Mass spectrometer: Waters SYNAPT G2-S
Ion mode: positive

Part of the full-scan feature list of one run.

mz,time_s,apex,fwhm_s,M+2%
829.6685,838,1.9e3,60,-
311.1254,838,1.6e3,16,-
806.3436,838,1.5e3,39,-
800.6125,838,1.4e3,39,-
807.8541,838,1.4e3,21,-
806.0396,843,1.8e3,39,-
341.0172,846,2.0e3,93,-
761.4575,846,1.6e3,51,-
757.4208,846,1.5e3,42,-
716.5118,846,1.3e3,21,-
798.5997,851,2.0e3,103,-
429.0872,851,1.8e3,90,-
413.2650,851,1.5e3,30,-
523.4705,855,1.9e3,98,-
756.6291,855,1.9e3,111,-
483.3664,855,1.9e3,93,-
807.0449,855,1.7e3,46,-
808.4643,855,1.6e3,25,-
355.2837,855,1.6e3,126,-
742.4460,855,1.5e3,39,-
806.3551,855,1.5e3,21,-
414.3348,855,1.3e3,39,-
304.2995,855,1.3e3,52,-
847.6045,855,1.3e3,22,-
661.2682,855,1.2e3,39,-
710.5880,860,2.1e3,90,-
701.5333,860,2.0e3,21,-
691.5042,860,2.0e3,21,-
825.5361,860,2.0e3,60,-
839.1315,860,1.5e3,21,-
844.5997,860,1.3e3,39,-
806.1607,860,1.2e3,51,-
731.5187,864,1.6e3,42,-
103.9560,867,1.8e3,213,-
439.3400,867,1.6e3,21,-
221.0842,867,1.6e3,72,-
643.5270,867,1.6e3,35,-
790.6121,867,1.5e3,47,-
823.6060,867,1.4e3,47,-
714.5826,867,1.3e3,34,-
619.4666,872,2.1e3,16,-
307.1087,872,1.7e3,16,-
565.5169,872,1.6e3,69,-
277.2155,872,1.4e3,74,-
269.2249,872,1.3e3,21,-
816.5853,876,2.0e3,77,-
831.6414,876,1.9e3,44,-
321.1467,876,1.8e3,34,-
387.2853,876,1.7e3,52,-
295.2259,876,1.6e3,60,-
805.0529,876,1.4e3,42,-
309.2778,876,1.3e3,30,-
813.4772,881,2.0e3,56,-
690.5039,881,1.8e3,42,-
784.1654,885,2.0e3,46,-
537.4852,885,1.9e3,98,-
783.0124,885,1.9e3,30,-
830.4887,885,1.8e3,34,-
847.5996,890,2.0e3,60,-
783.9453,890,1.8e3,46,-
783.3656,890,1.7e3,35,-
804.6227,890,1.5e3,60,-
782.3162,894,1.8e3,26,-
805.6138,894,1.5e3,39,-
782.4045,897,1.9e3,26,-
783.2422,897,1.9e3,34,-
782.8523,897,1.4e3,46,-
815.6273,897,1.3e3,37,-
784.4141,902,2.1e3,30,-
697.5773,902,2.1e3,85,-
782.2361,902,1.8e3,52,-
782.0572,902,1.4e3,30,-
783.2670,906,2.0e3,39,-
782.8745,906,1.7e3,30,-
593.5101,906,1.6e3,34,-
637.4319,906,1.3e3,39,-
806.0669,906,1.3e3,34,-
521.2654,911,1.8e3,51,-
723.0502,911,1.7e3,17,-
808.2965,911,1.3e3,21,-
411.3091,911,1.3e3,26,-
724.6051,915,1.9e3,72,-
703.5409,915,1.8e3,37,-
579.5291,915,1.7e3,21,-
755.4605,915,1.6e3,26,-
806.6380,915,1.3e3,17,-
756.4671,915,1.3e3,25,-
807.6215,920,1.9e3,30,-
807.4824,920,1.9e3,38,-
337.2729,920,1.8e3,114,-
675.5409,920,1.7e3,25,-
782.0857,920,1.6e3,51,-
763.5501,920,1.6e3,30,-
814.5724,920,1.5e3,72,-
822.6963,920,1.4e3,34,-
807.9220,920,1.2e3,30,-
774.5949,920,1.2e3,30,-
782.0174,923,1.9e3,21,-
782.3222,923,1.9e3,37,-
782.1431,923,1.8e3,46,-
742.4735,923,1.7e3,25,-
304.2996,927,1.9e3,30,-
797.5775,927,1.6e3,34,-
800.5824,927,1.4e3,33,-
462.2664,927,1.2e3,26,-
595.4662,932,1.7e3,17,-
833.5139,936,2.1e3,25,-
834.5188,936,2.1e3,35,-
194.1175,941,1.6e3,17,-
262.8572,979,1.8e3,36,-
347.8174,979,1.8e3,40,-
348.0694,979,1.3e3,43,-
408.7884,979,1.0e3,56,-
385.8094,979,9.9e2,17,-
260.8858,979,6.4e2,25,-
150.9142,982,1.6e3,28,-
241.8830,982,1.2e3,32,-
219.8967,982,1.0e3,23,-
331.8428,982,9.4e2,28,-
317.8173,982,9.2e2,45,-
419.7785,982,8.0e2,56,-
355.8041,982,7.6e2,51,-
184.8855,982,6.3e2,23,-
357.8061,982,4.7e2,95,-
149.9067,985,2.0e3,28,-
234.8622,985,2.0e3,33,-
290.8579,985,1.8e3,68,-
218.9281,985,1.8e3,28,-
218.8672,985,1.6e3,36,-
172.8621,985,1.5e3,36,-
247.8913,985,1.1e3,28,-
192.9466,985,9.8e2,25,-
308.8672,985,9.0e2,64,-
245.8931,985,8.7e2,28,-
236.9371,985,8.1e2,32,-
379.8224,985,7.9e2,28,-
188.9384,985,7.5e2,20,-
297.8762,985,6.7e2,20,-
257.8863,985,6.6e2,84,-
209.9283,985,6.0e2,28,-
219.8590,985,5.8e2,32,-
239.8787,985,5.7e2,48,-
412.7992,985,5.1e2,23,-
318.8235,985,4.6e2,31,-
408.8523,985,4.1e2,48,-
399.8315,985,3.7e2,59,-
412.7638,990,1.2e3,40,-
385.8037,990,7.8e2,80,-
269.8741,990,6.7e2,48,-
323.8295,990,6.2e2,43,-
350.8894,990,5.4e2,79,-
302.0770,990,5.3e2,25,-
280.8692,990,4.8e2,45,-
335.8277,990,4.3e2,36,-
334.7832,990,3.7e2,25,-
275.8884,994,1.8e3,28,-
348.8865,994,1.5e3,40,-
367.8275,994,1.3e3,28,-
301.8460,994,1.2e3,107,-
411.7573,994,9.6e2,28,-
235.8684,994,9.3e2,28,-
297.8361,994,7.4e2,44,-
157.8973,994,7.1e2,28,-
434.7462,994,6.6e2,61,-
303.8844,994,6.5e2,20,-
251.8677,994,4.2e2,28,-
389.7810,994,4.1e2,44,-
484.7304,994,3.9e2,36,-
503.7310,994,3.9e2,32,-
338.8649,994,3.8e2,28,-
294.8398,994,3.7e2,56,-
502.7340,994,3.5e2,31,-
285.8811,998,1.9e3,92,-
324.8304,998,1.1e3,59,-
267.8761,998,9.9e2,49,-
305.8647,998,8.5e2,59,-
424.7879,998,7.4e2,68,-
309.9360,998,5.5e2,119,-
386.8030,998,5.5e2,79,-
401.7987,998,5.2e2,23,-
259.8825,998,5.1e2,23,-
484.7698,998,5.0e2,25,-
486.7667,998,4.9e2,33,-
464.7460,998,4.8e2,21,-
283.8850,998,4.5e2,44,-
329.8075,998,4.5e2,28,-
596.7103,998,4.0e2,64,-
496.7150,998,3.8e2,72,-
325.8426,998,3.4e2,31,-
303.8442,998,2.7e2,28,-
385.8402,1002,1.8e3,105,-
402.8077,1002,1.5e3,76,-
339.8334,1002,1.1e3,156,-
399.7956,1002,1.0e3,44,-
414.2662,1002,8.8e2,36,-
552.7482,1002,8.0e2,80,-
370.8357,1002,7.4e2,48,-
325.8333,1002,7.0e2,32,-
457.7656,1002,5.3e2,48,-
474.7750,1002,4.9e2,72,-
483.7251,1002,4.9e2,44,-
341.8350,1002,4.3e2,92,-
304.8917,1002,4.2e2,28,-
470.7607,1002,3.9e2,28,-
407.8259,1002,3.9e2,49,-
352.8329,1002,3.9e2,100,-
364.8199,1002,3.8e2,32,-
489.7392,1002,3.8e2,28,-
266.8346,1002,3.6e2,44,-
291.8632,1002,3.4e2,31,-
446.7761,1002,3.3e2,40,-
420.7822,1002,2.9e2,28,-
481.7483,1002,1.9e2,44,-
311.8353,1007,7.7e2,44,-
394.7890,1007,7.2e2,48,-
353.8335,1007,6.3e2,35,-
430.2393,1007,5.9e2,48,-
356.8046,1007,5.4e2,72,-
479.7441,1007,5.2e2,72,-
400.8099,1007,4.9e2,92,-
462.7760,1007,4.5e2,48,-
468.7592,1007,4.2e2,36,-
432.8042,1007,4.1e2,28,-
413.8012,1007,3.8e2,33,-
477.7759,1007,3.7e2,41,-
534.7047,1007,3.4e2,33,-
406.7919,1007,3.2e2,72,-
448.7701,1007,3.1e2,69,-
447.7676,1007,3.1e2,23,-
548.7299,1007,2.9e2,33,-
345.8277,1007,2.7e2,25,-
398.7922,1007,2.3e2,31,-
367.8227,1010,9.2e2,31,-
337.8623,1010,8.9e2,31,-
434.7778,1010,6.3e2,84,-
368.8338,1010,5.3e2,36,-
347.8115,1010,5.1e2,56,-
377.8504,1010,5.0e2,51,-
486.7589,1010,5.0e2,31,-
360.8828,1010,4.9e2,36,-
318.8509,1010,4.9e2,28,-
269.9083,1010,4.8e2,40,-
469.7901,1010,4.8e2,23,-
478.7384,1010,4.6e2,51,-
319.8191,1010,4.5e2,68,-
384.8010,1010,4.4e2,41,-
371.8323,1010,4.1e2,59,-
519.7394,1010,4.0e2,28,-
411.7967,1010,3.9e2,67,-
269.8787,1010,3.7e2,28,-
398.8315,1010,3.6e2,67,-
408.8192,1010,3.0e2,44,-
359.8070,1010,2.9e2,33,-
425.8340,1010,2.8e2,23,-
346.8177,1010,2.5e2,33,-
504.7356,1010,2.3e2,36,-
357.8418,1013,1.2e3,68,-
334.8212,1013,1.1e3,89,-
295.8708,1013,8.5e2,84,-
453.7846,1013,8.1e2,63,-
412.7953,1013,7.0e2,56,-
318.8609,1013,5.6e2,56,-
340.8410,1013,5.5e2,80,-
468.7524,1013,5.3e2,51,-
456.7615,1013,5.2e2,48,-
447.8097,1013,4.8e2,108,-
429.7668,1013,4.1e2,80,-
434.7827,1013,3.8e2,28,-
490.7786,1013,3.5e2,52,-
336.8277,1013,3.4e2,28,-
451.7490,1013,3.2e2,80,-
445.8044,1013,3.1e2,15,-
380.7919,1013,3.1e2,39,-
460.8002,1013,2.9e2,52,-
508.7419,1013,2.6e2,56,-
524.7114,1013,2.6e2,28,-
339.8050,1013,2.4e2,41,-
346.8901,1013,2.2e2,23,-
369.8322,1018,1.6e3,168,-
396.7905,1018,1.3e3,71,-
329.8453,1018,1.2e3,184,-
309.8662,1018,8.8e2,84,-
313.8789,1018,8.3e2,48,-
375.8508,1018,7.9e2,31,-
418.7713,1018,7.1e2,64,-
397.7953,1018,5.7e2,131,-
437.8183,1018,5.4e2,23,-
464.7814,1018,5.0e2,115,-
405.8442,1018,4.5e2,23,-
409.8194,1018,4.2e2,41,-
402.7780,1018,4.2e2,51,-
425.8023,1018,4.1e2,59,-
435.7894,1018,3.8e2,35,-
441.7617,1018,3.6e2,36,-
373.8161,1018,3.6e2,20,-
415.8025,1018,3.2e2,36,-
352.8237,1018,2.9e2,28,-
399.8007,1022,1.1e3,164,-
324.8350,1022,1.1e3,31,-
363.8220,1022,7.5e2,68,-
345.8510,1022,7.0e2,13,-
330.8480,1022,7.0e2,59,-
414.2703,1022,6.2e2,56,-
362.9258,1022,5.5e2,36,-
309.8510,1022,4.8e2,31,-
280.8636,1022,4.3e2,53,-
381.8214,1022,4.3e2,87,-
325.8717,1022,4.0e2,95,-
386.8442,1022,3.6e2,51,-
333.8253,1022,3.4e2,39,-
425.8268,1022,2.8e2,25,-
492.7786,1026,6.8e2,61,-
270.9060,1026,5.7e2,64,-
375.8438,1026,5.3e2,72,-
404.8114,1026,4.2e2,52,-
381.8162,1026,3.8e2,40,-
471.7911,1026,3.0e2,36,-
341.8265,1026,2.9e2,88,-
332.8533,1026,2.7e2,48,-
496.7563,1026,2.4e2,51,-
452.7875,1026,2.2e2,31,-
624.6969,1026,1.8e2,36,-
363.8626,1030,7.8e2,125,-
395.7907,1030,5.9e2,92,-
251.9015,1030,4.0e2,53,-
497.7515,1030,3.4e2,39,-
343.8313,1030,2.7e2,44,-
391.8132,1035,5.0e2,136,-
422.7838,1035,3.3e2,25,-
218.8650,1035,2.8e2,24,-
445.8131,1035,2.7e2,39,-
475.7690,1035,2.4e2,24,-
350.8310,1035,2.4e2,39,-
577.7327,1035,2.2e2,33,-
385.8471,1038,1.1e3,61,-
331.8459,1038,6.5e2,115,-
347.8441,1038,5.5e2,56,-
364.8222,1038,5.1e2,36,-
484.7598,1038,4.4e2,72,-
464.7744,1038,4.0e2,89,-
319.8502,1038,3.8e2,41,-
469.7609,1038,3.7e2,67,-
357.8131,1038,3.5e2,48,-
384.8072,1038,3.5e2,64,-
469.7840,1038,3.4e2,28,-
547.7336,1038,3.4e2,92,-
317.8216,1038,3.2e2,43,-
340.8110,1038,2.8e2,39,-
286.8805,1038,2.5e2,28,-
410.8058,1038,2.3e2,52,-
338.8617,1038,2.3e2,31,-
459.7910,1038,2.2e2,24,-
318.8551,1041,6.6e2,75,-
281.8626,1041,4.7e2,120,-
473.8336,1041,4.3e2,56,-
310.8682,1041,4.1e2,68,-
429.2433,1041,3.6e2,28,-
431.8034,1041,3.1e2,35,-
336.8658,1041,2.8e2,20,-
462.7801,1041,2.7e2,31,-
461.7766,1041,2.5e2,23,-
299.8355,1041,2.4e2,48,-
337.8217,1041,2.2e2,36,-
407.8203,1046,1.2e3,100,-
292.8995,1046,9.0e2,20,-
379.8257,1046,7.9e2,64,-
470.7940,1046,5.9e2,56,-
397.8327,1046,4.7e2,84,-
439.7947,1046,4.7e2,76,-
319.8556,1046,4.4e2,36,-
475.8087,1046,3.8e2,69,-
544.7261,1046,3.5e2,84,-
386.7969,1046,3.3e2,31,-
291.8575,1046,3.3e2,79,-
321.8809,1046,3.1e2,48,-
190.9296,1046,3.0e2,28,-
444.7703,1046,3.0e2,44,-
524.7449,1046,2.3e2,100,-
489.7311,1046,2.3e2,24,-
466.7502,1046,2.2e2,51,-
403.8083,1050,4.5e2,100,-
335.8228,1050,3.5e2,72,-
315.8590,1050,3.4e2,23,-
376.8523,1050,3.4e2,131,-
304.8916,1050,3.1e2,48,-
546.7360,1050,2.9e2,16,-
467.8162,1050,2.8e2,56,-
537.7816,1050,2.7e2,28,-
404.7768,1050,2.6e2,36,-
374.8122,1050,2.5e2,43,-
370.0506,1050,2.4e2,39,-
278.8370,1050,1.6e2,20,-
367.8278,1054,1.3e3,39,-
409.8178,1054,4.7e2,44,-
387.8001,1054,3.9e2,28,-
486.7600,1054,3.9e2,80,-
484.7643,1054,3.1e2,48,-
252.8729,1054,2.8e2,31,-
502.7304,1054,2.6e2,44,-
456.7685,1054,2.5e2,36,-
